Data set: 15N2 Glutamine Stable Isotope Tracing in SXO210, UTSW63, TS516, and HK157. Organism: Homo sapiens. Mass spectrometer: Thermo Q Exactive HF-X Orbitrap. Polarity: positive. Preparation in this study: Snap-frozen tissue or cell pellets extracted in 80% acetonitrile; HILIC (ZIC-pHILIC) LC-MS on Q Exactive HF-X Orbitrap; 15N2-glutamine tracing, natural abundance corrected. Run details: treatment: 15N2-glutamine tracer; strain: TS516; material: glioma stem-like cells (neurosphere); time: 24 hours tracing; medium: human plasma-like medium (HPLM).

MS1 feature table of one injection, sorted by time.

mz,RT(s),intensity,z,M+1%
377.058,471,2.6e5,-,-
702.069,471,2.3e5,1,36
130.023,471,2.3e5,-,-
152.031,471,2.0e5,-,-
531.128,471,1.8e5,-,-
376.061,471,1.6e5,-,-
547.102,471,1.5e5,-,-
131.039,471,1.4e5,-,-
131.059,471,1.3e5,-,-
382.043,471,1.3e5,-,-
361.181,471,1.0e5,-,-
724.052,471,8.9e4,-,-
339.103,471,8.8e4,-,-
147.067,471,7.4e4,-,-
77.582,471,6.5e4,-,-
362.081,473,3.8e5,-,-
101.071,473,2.7e5,-,-
378.055,473,2.4e5,-,-
152.044,473,2.2e5,-,-
542.066,473,1.9e5,-,-
360.087,473,1.8e5,-,-
708.077,473,1.7e5,-,-
530.131,473,1.6e5,-,-
532.126,473,1.6e5,-,-
394.029,473,1.5e5,-,-
340.099,473,1.1e5,-,-
548.101,473,9.8e4,-,-
269.017,473,7.6e4,-,-
237.115,473,5.2e4,-,-
224.981,474,2.9e5,-,-
99.055,474,1.1e5,-,-
114.055,474,4.0e4,-,-
104.992,475,5.8e4,-,-
105.067,476,2.9e5,-,-
86.060,476,2.8e5,-,-
87.044,476,2.7e5,-,-
87.057,476,8.1e4,-,-
204.044,476,7.3e4,-,-
363.042,476,5.7e4,-,-
96.921,477,2.7e5,-,-
114.892,477,5.7e4,-,-
205.081,477,5.3e4,-,-
100.039,477,2.9e4,-,-
179.018,477,2.8e4,-,-
208.972,478,1.6e5,-,-
134.064,478,1.4e5,-,-
473.117,478,7.0e4,-,-
98.918,478,6.8e4,-,-
304.898,478,6.7e4,-,-
126.970,478,5.9e4,-,-
193.995,478,5.8e4,-,-
322.909,478,4.1e4,-,-
133.032,478,3.4e4,-,-
396.841,478,3.0e4,-,-
158.012,478,2.8e4,-,-
87.055,479,3.1e5,-,-
135.054,479,1.4e5,-,-
116.034,479,1.4e5,-,-
178.021,479,1.1e5,-,-
144.927,479,1.0e5,-,-
94.929,479,6.2e4,-,-
160.901,479,5.9e4,-,-
338.883,479,5.9e4,-,-
344.065,479,5.5e4,-,-
74.060,479,5.3e4,-,-
320.872,479,5.0e4,-,-
398.849,479,5.0e4,-,-
250.956,479,4.5e4,-,-
260.906,479,4.1e4,-,-
88.021,479,3.5e4,-,-
171.016,481,1.4e5,-,-
128.953,481,9.6e4,-,-
156.039,481,9.3e4,-,-
120.003,481,7.9e4,-,-
187.126,481,5.5e4,-,-
123.084,481,4.7e4,-,-
118.064,481,3.7e4,-,-
253.043,481,2.9e4,-,-
172.975,481,2.4e4,-,-
78.955,482,1.4e5,-,-
102.127,482,3.5e4,-,-
77.036,483,2.6e5,-,-
360.089,483,7.9e4,-,-
223.063,484,1.4e5,-,-
213.097,485,2.5e5,-,-
284.031,485,2.5e5,-,-
228.036,485,1.7e5,-,-
244.010,485,1.7e5,-,-
408.007,485,1.7e5,-,-
387.022,485,1.2e5,-,-
449.086,485,9.7e4,-,-
529.111,486,3.4e5,-,-
184.729,486,2.1e5,-,-
453.101,486,1.1e5,-,-
77.570,486,1.0e5,-,-
90.091,488,2.5e5,-,-
575.098,488,2.4e5,-,-
91.783,488,1.7e5,-,-
369.121,488,1.2e5,-,-
263.049,489,3.8e5,-,-
591.100,489,3.7e5,1,46
198.088,489,3.7e5,-,-
463.146,489,3.5e5,-,-
554.113,489,2.6e5,-,-
569.091,489,1.6e5,-,-
300.006,489,1.5e5,-,-
561.102,489,1.4e5,-,-
736.182,489,1.4e5,-,-
77.626,489,1.2e5,-,-
386.024,490,3.7e5,-,-
535.119,490,3.4e5,-,-
233.058,490,3.1e5,-,-
210.133,490,3.0e5,-,-
76.021,490,2.8e5,-,-
491.156,490,2.7e5,-,-
666.129,490,2.5e5,1,49
137.058,490,2.5e5,-,-
107.046,490,2.4e5,-,-
536.116,490,2.3e5,-,-
183.420,490,2.3e5,-,-
269.127,490,2.2e5,-,-
146.981,490,1.5e5,-,-
300.858,490,1.5e5,-,-
300.860,490,1.5e5,-,-
166.107,491,3.2e5,-,-
141.113,491,3.0e5,-,-
162.021,491,2.8e5,-,-
171.112,491,2.8e5,-,-
142.032,491,1.4e5,-,-
100.112,491,9.0e4,-,-
100.021,492,2.5e5,-,-
214.090,492,2.3e5,-,-
291.064,492,1.7e5,-,-
426.045,492,1.5e5,-,-
248.058,492,8.3e4,-,-
368.027,493,3.2e5,-,-
374.035,493,2.9e5,-,-
392.032,493,1.9e5,-,-
148.049,493,1.7e5,-,-
114.066,493,1.5e5,-,-
87.055,493,7.2e4,-,-
353.051,494,2.8e5,-,-
91.054,494,2.5e5,-,-
114.055,494,2.5e5,-,-
369.024,494,1.9e5,-,-
405.983,494,1.0e5,-,-
177.099,494,1.0e5,-,-
199.180,494,9.4e4,-,-
245.112,495,2.2e5,-,-
171.076,495,2.0e5,-,-
223.971,495,1.4e5,-,-
391.006,495,1.2e5,-,-
208.994,497,3.8e5,-,-
171.039,497,3.4e5,-,-
210.079,497,2.5e5,-,-
370.002,497,2.1e5,-,-
375.089,497,1.8e5,-,-
520.151,497,1.8e5,-,-
375.032,497,1.5e5,-,-
85.056,497,1.4e5,-,-
226.037,497,1.2e5,-,-
77.637,497,7.9e4,-,-
187.013,498,3.1e5,-,-
390.009,498,2.3e5,-,-
361.058,498,2.2e5,-,-
104.087,498,1.8e5,-,-
231.061,498,1.8e5,-,-
103.058,498,1.7e5,-,-
378.029,498,1.3e5,-,-
383.040,498,8.7e4,-,-
214.005,499,3.4e5,-,-
374.094,500,1.8e5,-,-
229.979,500,1.4e5,-,-
104.087,500,1.3e5,-,-
206.039,501,3.4e5,-,-
201.028,501,1.9e5,-,-
358.121,501,1.3e5,-,-
188.092,501,7.5e4,-,-
134.117,501,4.0e4,-,-
89.036,502,3.2e5,-,-
99.057,502,2.3e5,-,-
185.054,502,1.6e5,-,-
117.067,502,1.4e5,-,-
227.063,502,9.8e4,-,-
204.086,502,9.1e4,-,-
133.060,502,3.3e4,-,-
194.979,504,2.3e5,-,-
106.086,504,1.7e5,-,-
209.956,504,1.4e5,-,-
490.109,504,1.4e5,-,-
333.026,504,1.2e5,-,-
242.042,504,7.4e4,-,-
226.068,504,7.2e4,-,-
491.107,504,7.2e4,-,-
73.076,504,3.9e4,-,-
150.074,504,3.7e4,-,-
361.074,504,3.4e4,-,-
360.148,504,3.2e4,-,-
340.028,504,3.0e4,-,-
533.076,504,2.7e4,-,-
489.112,505,2.6e5,-,-
74.023,505,2.5e5,-,-
269.017,505,2.4e5,-,-
199.990,505,2.1e5,-,-
116.034,505,1.8e5,-,-
75.021,505,1.4e5,-,-
334.024,505,1.2e5,-,-
349.001,505,1.1e5,-,-
74.024,505,1.1e5,-,-
349.998,505,1.1e5,-,-
371.979,505,1.0e5,-,-
355.009,505,1.0e5,-,-
370.982,505,1.0e5,-,-
356.005,505,8.6e4,-,-
140.002,505,8.0e4,-,-
252.048,505,8.0e4,-,-
511.095,505,7.4e4,-,-
260.073,505,7.4e4,-,-
512.091,505,4.9e4,-,-
212.021,505,4.9e4,-,-
113.047,505,4.5e4,-,-
109.101,505,3.5e4,-,-
268.131,505,3.2e4,-,-
200.058,505,2.8e4,-,-
215.964,506,1.5e5,-,-
231.096,506,1.2e5,-,-
508.044,506,9.9e4,-,-
216.961,506,6.8e4,-,-
117.031,506,5.8e4,-,-
232.935,506,4.6e4,-,-
530.026,506,4.6e4,-,-
464.080,507,1.5e5,-,-
231.938,507,7.7e4,-,-
486.062,507,7.6e4,-,-
199.038,507,4.4e4,-,-
376.991,507,3.3e4,-,-
188.175,507,2.4e4,-,-
372.070,508,2.6e5,1,13
285.118,508,8.5e4,-,-
683.063,508,6.2e4,-,-
282.117,508,5.0e4,-,-
305.016,508,4.9e4,-,-
390.080,508,4.5e4,-,-
514.108,508,4.3e4,-,-
88.112,508,4.2e4,-,-
118.068,508,3.6e4,-,-
727.024,508,2.3e4,-,-
375.007,509,2.7e5,-,-
91.054,509,1.8e5,-,-
390.981,509,1.8e5,-,-
80.948,509,1.1e5,-,-
293.096,509,9.4e4,-,-
661.079,509,8.7e4,-,-
412.963,509,7.5e4,-,-
120.065,509,7.1e4,-,-
335.036,509,6.3e4,-,-
74.097,509,6.3e4,-,-
349.054,509,5.4e4,-,-
246.155,509,5.2e4,-,-
328.080,509,5.1e4,-,-
322.909,509,4.9e4,-,-
98.919,509,3.7e4,-,-
255.037,509,3.6e4,-,-
345.086,509,3.4e4,-,-
536.091,509,2.7e4,-,-
240.011,509,2.3e4,-,-
209.012,509,2.2e4,-,-
160.901,510,2.0e5,-,-
104.109,510,1.4e5,-,-
315.066,510,1.4e5,1,26
94.929,510,1.1e5,-,-
304.898,510,7.9e4,-,-
112.895,510,6.1e4,-,-
337.048,510,5.7e4,-,-
287.054,510,5.6e4,-,-
320.872,510,5.4e4,-,-
396.989,510,5.2e4,-,-
349.006,510,5.1e4,-,-
398.849,510,4.2e4,-,-
406.954,510,4.1e4,-,-
292.101,510,4.0e4,-,-
260.906,510,2.9e4,-,-
184.920,510,2.9e4,-,-
206.078,510,2.9e4,-,-
189.086,510,2.2e4,-,-
128.953,512,3.6e5,-,-
78.955,512,2.3e5,-,-
205.081,512,9.9e4,-,-
217.081,512,8.6e4,-,-
338.883,512,6.9e4,-,-
346.019,512,6.8e4,-,-
310.112,512,5.1e4,-,-
518.898,512,4.9e4,-,-
239.063,512,3.9e4,-,-
278.902,512,3.5e4,-,-
162.899,512,2.8e4,-,-
254.979,512,2.6e4,-,-
244.932,513,3.8e4,-,-
172.975,513,3.5e4,-,-
82.945,513,2.9e4,-,-
262.150,514,5.3e4,-,-
516.026,514,4.0e4,-,-
81.033,514,2.9e4,-,-
234.034,515,4.6e4,-,-
250.008,515,4.2e4,-,-
241.030,515,3.5e4,-,-
213.049,516,3.3e5,-,-
228.026,516,3.3e5,1,8
223.945,516,1.8e5,-,-
229.023,516,1.6e5,-,-
191.067,516,1.6e5,-,-
217.937,516,1.0e5,-,-
263.967,516,9.9e4,-,-
260.052,516,9.6e4,-,-
342.982,516,9.4e4,-,-
468.965,516,9.1e4,-,-
379.941,516,5.4e4,-,-
172.060,516,4.5e4,-,-
361.932,516,4.4e4,-,-
402.948,516,4.3e4,-,-
506.922,516,4.2e4,-,-
219.097,516,3.9e4,-,-
116.107,516,3.1e4,-,-
484.940,516,2.9e4,-,-
167.048,516,2.8e4,-,-
341.016,516,2.8e4,-,-
283.044,517,2.6e5,-,-
305.026,517,2.3e5,-,-
207.971,517,2.0e5,-,-
120.966,517,1.9e5,-,-
327.008,517,1.8e5,-,-
472.062,517,1.7e5,1,12
241.984,517,1.4e5,-,-
220.003,517,1.3e5,-,-
348.989,517,1.3e5,-,-
299.120,517,1.2e5,-,-
494.044,517,1.1e5,1,11
343.011,517,1.1e5,-,-
364.964,517,1.1e5,-,-
205.034,517,8.3e4,-,-
369.007,517,7.5e4,-,-
380.938,517,7.1e4,-,-
282.034,517,5.6e4,-,-
490.947,517,5.4e4,-,-
446.984,517,5.0e4,-,-
386.974,517,5.0e4,-,-
363.968,517,4.8e4,-,-
380.967,517,4.6e4,-,-
488.000,517,4.6e4,-,-
203.962,517,4.1e4,-,-
383.913,517,3.1e4,-,-
204.086,517,2.6e4,-,-
323.976,517,2.4e4,-,-
364.993,519,1.3e5,-,-
315.094,519,9.6e4,-,-
271.102,519,8.6e4,-,-
279.940,519,6.5e4,-,-
345.958,519,6.4e4,-,-
278.136,519,5.2e4,-,-
339.948,519,4.3e4,-,-
124.937,519,4.2e4,-,-
94.045,519,4.1e4,-,-
263.937,519,3.9e4,-,-
303.177,519,3.0e4,-,-
101.059,519,2.3e4,-,-
139.050,519,2.2e4,-,-
239.919,520,7.2e4,-,-
257.959,520,6.5e4,-,-
181.980,520,2.8e4,-,-
240.093,520,2.3e4,-,-
239.068,521,2.1e5,-,-
261.050,521,6.8e4,-,-
259.128,521,4.3e4,-,-
509.008,521,4.2e4,-,-
351.060,521,2.8e4,-,-
277.024,522,1.1e5,-,-
374.038,522,7.5e4,-,-
153.063,522,4.3e4,-,-
240.066,522,3.6e4,-,-
467.988,522,3.2e4,-,-
88.112,522,3.0e4,-,-
390.011,523,6.1e4,-,-
383.964,523,4.9e4,-,-
314.073,523,3.9e4,-,-
452.014,523,3.7e4,-,-
259.092,523,3.5e4,-,-
100.039,523,3.5e4,-,-
312.176,523,2.8e4,-,-
346.008,524,3.4e5,1,10
383.114,524,2.7e5,1,27
244.078,524,2.1e5,-,-
458.073,524,2.0e5,-,-
99.055,524,1.3e5,-,-
306.057,524,1.2e5,-,-
298.095,524,1.2e5,-,-
96.921,524,9.4e4,-,-
231.040,524,8.3e4,-,-
344.981,524,7.2e4,-,-
243.037,524,6.9e4,-,-
367.990,524,6.8e4,-,-
